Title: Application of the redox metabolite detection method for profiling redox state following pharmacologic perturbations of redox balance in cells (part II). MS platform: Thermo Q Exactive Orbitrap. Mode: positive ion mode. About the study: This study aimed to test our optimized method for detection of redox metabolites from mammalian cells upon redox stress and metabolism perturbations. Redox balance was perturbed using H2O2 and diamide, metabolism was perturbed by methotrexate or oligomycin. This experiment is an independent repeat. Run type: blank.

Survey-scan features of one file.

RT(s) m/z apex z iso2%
271 550.216 2.4e4 - -
273 215.157 4.1e4 - -
273 614.481 3.7e4 - -
273 197.153 3.6e4 - -
273 125.096 3.6e4 - -
273 120.972 3.2e4 - -
273 533.441 2.9e4 - -
275 116.053 4.0e4 - -
275 240.084 3.7e4 - -
275 126.091 3.3e4 - -
275 130.086 3.2e4 - -
277 177.091 4.1e4 - -
277 290.883 3.1e4 - -
279 416.372 3.5e4 - -
279 752.512 3.5e4 - -
279 634.450 3.2e4 - -
279 203.223 3.2e4 - -
279 140.107 3.0e4 - -
279 194.154 2.7e4 - -
281 91.054 3.2e4 - -
281 185.117 2.9e4 - -
284 150.026 3.6e4 - -
284 710.590 3.4e4 - -
284 120.972 3.3e4 - -
284 153.127 3.3e4 - -
284 118.122 3.3e4 - -
284 183.138 3.1e4 - -
284 340.284 2.9e4 - -
286 139.106 4.0e4 - -
286 279.231 3.9e4 - -
286 168.977 3.9e4 - -
286 183.101 3.6e4 - -
286 178.035 3.4e4 - -
286 150.128 3.4e4 - -
286 236.221 3.3e4 - -
286 266.914 3.1e4 - -
286 432.279 2.5e4 - -
286 308.885 2.4e4 - -
286 135.080 2.4e4 - -
286 354.335 2.3e4 - -
288 290.883 4.0e4 - -
288 177.054 4.0e4 - -
288 252.122 3.9e4 - -
288 267.171 3.5e4 - -
288 317.996 3.2e4 - -
288 262.180 3.2e4 - -
288 198.185 3.1e4 - -
288 429.320 2.7e4 - -
288 685.200 2.6e4 - -
290 458.347 4.1e4 - -
290 306.299 3.5e4 - -
290 157.097 2.3e4 - -
292 360.310 4.1e4 - -
292 344.315 4.0e4 - -
292 117.138 3.4e4 - -
292 445.119 3.3e4 - -
292 665.463 3.2e4 - -
292 206.066 3.1e4 - -
292 214.253 2.7e4 - -
295 73.065 4.0e4 - -
295 155.118 3.8e4 - -
295 91.054 3.4e4 - -
295 247.226 3.3e4 - -
295 357.989 3.3e4 - -
295 197.153 3.3e4 - -
295 411.178 3.2e4 - -
295 294.227 3.1e4 - -
295 136.076 2.6e4 - -
297 237.169 3.1e4 - -
297 136.112 2.8e4 - -
297 168.147 2.4e4 - -
299 217.107 2.7e4 - -
299 185.117 2.6e4 - -
299 191.111 2.3e4 - -
301 168.123 3.9e4 - -
301 280.162 3.3e4 - -
301 107.070 3.1e4 - -
301 126.091 3.1e4 - -
301 122.006 2.4e4 - -
301 684.574 2.4e4 - -
301 103.955 2.3e4 - -
301 226.904 2.3e4 - -
303 229.199 4.2e4 - -
303 126.055 3.6e4 - -
303 304.175 3.5e4 - -
303 191.128 3.4e4 - -
303 153.127 3.4e4 - -
303 113.060 3.3e4 - -
303 223.063 3.0e4 - -
303 286.201 2.9e4 - -
303 141.051 2.7e4 - -
303 198.148 2.6e4 - -
303 437.344 2.4e4 - -
303 213.184 2.4e4 - -
305 478.388 4.1e4 - -
305 709.513 3.8e4 - -
305 736.540 3.7e4 - -
305 128.070 3.4e4 - -
305 588.501 3.3e4 - -
305 214.252 3.3e4 - -
305 340.284 3.3e4 - -
305 424.362 3.1e4 - -
305 252.122 3.0e4 - -
305 336.310 2.9e4 - -
305 215.157 2.9e4 - -
305 118.122 2.9e4 - -
305 124.041 2.6e4 - -
305 106.086 2.6e4 - -
308 502.373 3.6e4 - -
308 186.149 3.3e4 - -
308 132.065 3.2e4 - -
308 758.218 3.1e4 - -
308 127.075 3.0e4 - -
308 130.142 2.9e4 - -
308 139.075 2.3e4 - -
310 380.873 3.9e4 - -
310 371.162 3.6e4 - -
310 512.414 2.6e4 - -
310 209.165 2.4e4 - -
312 198.149 3.8e4 - -
312 392.287 3.4e4 - -
312 233.174 3.2e4 - -
312 197.153 3.1e4 - -
312 157.097 2.9e4 - -
312 515.412 2.9e4 - -
312 240.084 2.8e4 - -
312 227.183 2.7e4 - -
312 429.320 2.7e4 - -
312 126.091 2.6e4 - -
314 256.263 3.8e4 - -
314 228.206 3.5e4 - -
314 267.171 3.0e4 - -
314 280.104 2.8e4 - -
314 244.932 2.8e4 - -
314 274.056 2.8e4 - -
314 159.157 2.5e4 - -
314 130.086 2.5e4 - -
316 155.118 3.9e4 - -
316 201.159 3.1e4 - -
321 194.154 3.5e4 - -
321 712.605 3.2e4 - -
321 122.006 2.8e4 - -
321 156.102 2.3e4 - -
323 178.035 3.8e4 - -
323 306.299 3.7e4 - -
323 170.129 3.6e4 - -
323 322.294 3.0e4 - -
323 168.147 3.0e4 - -
323 183.138 3.0e4 - -
323 151.086 2.5e4 - -
323 136.950 2.3e4 - -
325 550.216 3.0e4 - -
325 150.128 2.9e4 - -
325 330.263 2.7e4 - -
327 357.989 3.5e4 - -
327 116.070 3.0e4 - -
327 211.108 2.7e4 - -
327 191.111 2.4e4 - -
327 111.117 2.2e4 - -
330 157.097 4.2e4 - -
330 274.056 3.5e4 - -
330 738.622 3.4e4 - -
330 131.118 3.4e4 - -
330 139.075 3.2e4 - -
330 73.065 3.2e4 - -
330 341.270 2.9e4 - -
330 168.123 2.9e4 - -
330 130.142 2.9e4 - -
330 223.180 2.4e4 - -
330 186.185 2.1e4 - -
330 308.278 2.0e4 - -
332 290.883 3.5e4 - -
332 227.183 3.0e4 - -
334 289.273 3.8e4 - -
334 416.372 3.3e4 - -
334 380.874 3.2e4 - -
334 128.070 3.2e4 - -
334 91.054 3.2e4 - -
334 135.080 3.0e4 - -
334 227.200 2.9e4 - -
334 143.039 2.7e4 - -
334 206.066 2.7e4 - -
334 322.295 2.6e4 - -
334 244.117 2.6e4 - -
334 121.101 2.0e4 - -
336 117.138 3.8e4 - -
336 284.206 3.7e4 - -
336 214.253 3.7e4 - -
336 193.159 3.5e4 - -
336 446.346 3.5e4 - -
336 185.153 3.4e4 - -
336 196.126 3.4e4 - -
336 126.055 3.3e4 - -
336 150.027 2.9e4 - -
336 193.122 2.6e4 - -
336 279.231 2.5e4 - -
336 173.201 2.4e4 - -
338 708.484 3.4e4 - -
338 561.472 3.3e4 - -
338 101.107 3.0e4 - -
338 209.165 2.9e4 - -
338 106.086 2.7e4 - -
338 277.179 2.6e4 - -
341 198.185 4.0e4 - -
341 137.107 3.8e4 - -
341 368.424 3.6e4 - -
341 211.180 3.5e4 - -
341 124.041 3.4e4 - -
341 158.081 3.0e4 - -
341 424.362 3.0e4 - -
341 336.104 2.5e4 - -
341 195.088 2.3e4 - -
345 168.123 3.6e4 - -
345 294.227 2.8e4 - -
347 125.096 4.2e4 - -
347 388.253 4.2e4 - -
347 253.923 3.4e4 - -
347 197.153 3.2e4 - -
347 159.157 3.0e4 - -
347 400.305 2.8e4 - -
349 150.026 4.0e4 - -
349 344.315 3.8e4 - -
349 186.149 3.6e4 - -
349 157.097 3.5e4 - -
349 79.021 3.1e4 - -
349 738.621 3.0e4 - -
349 314.146 2.7e4 - -
349 685.201 2.6e4 - -
349 533.386 2.6e4 - -
349 194.154 2.4e4 - -
349 154.134 2.3e4 - -
351 262.143 4.1e4 - -
351 410.185 4.0e4 - -
351 352.320 4.0e4 - -
351 183.101 3.5e4 - -
351 446.347 3.5e4 - -
351 399.393 3.5e4 - -
351 621.438 3.3e4 - -
351 186.160 3.3e4 - -
351 240.083 3.1e4 - -
351 157.122 3.0e4 - -
351 151.086 2.5e4 - -
354 196.126 4.1e4 - -
354 141.051 3.9e4 - -
354 612.180 3.3e4 - -
354 116.070 3.3e4 - -
354 330.263 3.1e4 - -
354 136.076 2.7e4 - -
356 252.122 3.8e4 - -
356 758.218 3.7e4 - -
356 75.093 3.4e4 - -
356 492.453 3.2e4 - -
356 124.040 3.0e4 - -
356 106.086 2.5e4 - -
358 380.020 3.7e4 - -
358 297.241 3.2e4 - -
358 188.128 3.1e4 - -
358 416.372 2.9e4 - -
360 177.091 4.1e4 - -
360 186.912 3.9e4 - -
360 188.027 3.8e4 - -
360 304.175 3.8e4 - -
360 182.165 3.7e4 - -
360 101.060 3.7e4 - -
360 98.984 3.7e4 - -
360 162.076 3.5e4 - -
360 158.117 3.5e4 - -
360 103.131 3.1e4 - -
360 201.159 2.7e4 - -
360 111.117 2.4e4 - -
362 590.425 3.5e4 - -
362 284.205 3.5e4 - -
362 181.122 3.3e4 - -
362 588.500 3.1e4 - -
362 194.154 3.0e4 - -
365 294.226 3.3e4 - -
365 126.055 3.2e4 - -
365 446.346 3.0e4 - -
365 113.060 2.8e4 - -
365 247.226 2.6e4 - -
367 73.065 3.5e4 - -
367 109.101 3.3e4 - -
367 380.020 3.1e4 - -
367 211.180 2.9e4 - -
369 317.996 3.9e4 - -
369 207.174 3.7e4 - -
369 280.104 3.3e4 - -
369 223.063 3.3e4 - -
369 215.157 3.0e4 - -
369 550.216 2.8e4 - -
369 214.253 2.3e4 - -
371 124.041 4.0e4 - -
371 306.299 3.6e4 - -
371 206.066 3.4e4 - -
371 116.053 3.3e4 - -
371 198.149 3.2e4 - -
371 368.424 3.0e4 - -
371 179.063 3.0e4 - -
371 322.294 2.9e4 - -
371 398.871 2.9e4 - -
371 135.080 2.5e4 - -
373 252.122 4.0e4 - -
373 332.279 3.8e4 - -
373 168.977 3.4e4 - -
373 162.076 3.4e4 - -
373 157.122 3.4e4 - -
373 198.185 2.8e4 - -
373 100.024 2.8e4 - -
373 178.134 2.5e4 - -
373 236.164 2.1e4 - -
376 289.273 4.0e4 - -
376 546.399 3.5e4 - -
376 237.169 2.8e4 - -
376 371.162 2.6e4 - -
376 464.143 2.5e4 - -
378 178.035 2.8e4 - -
378 151.086 2.8e4 - -
378 136.075 2.5e4 - -
380 420.013 3.5e4 - -
380 143.039 3.4e4 - -
380 179.063 2.6e4 - -
382 196.126 3.4e4 - -
382 304.175 3.2e4 - -
382 106.086 3.2e4 - -
382 758.218 3.2e4 - -
382 712.606 2.8e4 - -
382 185.153 2.6e4 - -
382 340.028 2.5e4 - -
384 191.128 3.1e4 - -
384 280.162 3.1e4 - -
384 229.199 2.9e4 - -
384 201.159 2.4e4 - -
386 322.294 3.5e4 - -
386 125.038 3.5e4 - -
386 198.185 3.2e4 - -
386 372.100 2.9e4 - -
386 161.107 2.6e4 - -
386 186.185 2.5e4 - -
389 388.253 3.4e4 - -
389 185.117 3.2e4 - -
389 207.174 3.1e4 - -
389 446.347 3.0e4 - -
389 182.190 2.2e4 - -
391 217.107 3.7e4 - -
391 416.372 2.7e4 - -
391 308.278 1.9e4 - -
393 183.101 3.6e4 - -
393 136.950 3.6e4 - -
393 156.102 2.6e4 - -
395 306.299 4.1e4 - -
395 168.123 3.3e4 - -
395 144.065 3.3e4 - -
395 577.412 3.1e4 - -
395 197.153 2.9e4 - -
395 236.112 2.7e4 - -
395 191.110 2.7e4 - -
395 226.904 2.7e4 - -
395 752.512 2.6e4 - -
397 128.070 3.8e4 - -
397 102.091 3.6e4 - -
397 195.138 3.2e4 - -
397 187.945 3.0e4 - -
397 185.153 2.9e4 - -
397 376.059 2.7e4 - -
400 398.871 3.5e4 - -
400 124.041 3.4e4 - -
400 191.127 3.1e4 - -
400 612.180 2.8e4 - -
400 213.123 2.8e4 - -
400 100.039 2.6e4 - -
400 158.117 2.3e4 - -
400 395.997 2.3e4 - -
402 212.212 4.0e4 - -
402 162.076 3.7e4 - -
402 198.185 3.2e4 - -
402 280.104 3.2e4 - -
402 103.955 3.0e4 - -
402 354.284 2.8e4 - -
402 356.005 2.7e4 - -
402 185.117 2.6e4 - -
402 294.227 2.6e4 - -
402 215.094 2.6e4 - -
402 420.013 2.4e4 - -
402 103.131 2.3e4 - -
404 286.212 3.8e4 - -
404 400.305 3.2e4 - -
404 533.387 3.2e4 - -
404 125.107 3.1e4 - -
404 73.065 2.9e4 - -
406 128.107 4.1e4 - -
406 101.060 4.0e4 - -
406 357.989 3.5e4 - -
406 410.185 3.5e4 - -
406 306.299 3.2e4 - -
406 191.110 2.8e4 - -
406 169.086 2.7e4 - -
408 471.104 3.1e4 - -
408 168.977 2.6e4 - -
408 144.065 2.1e4 - -
411 180.102 3.6e4 - -
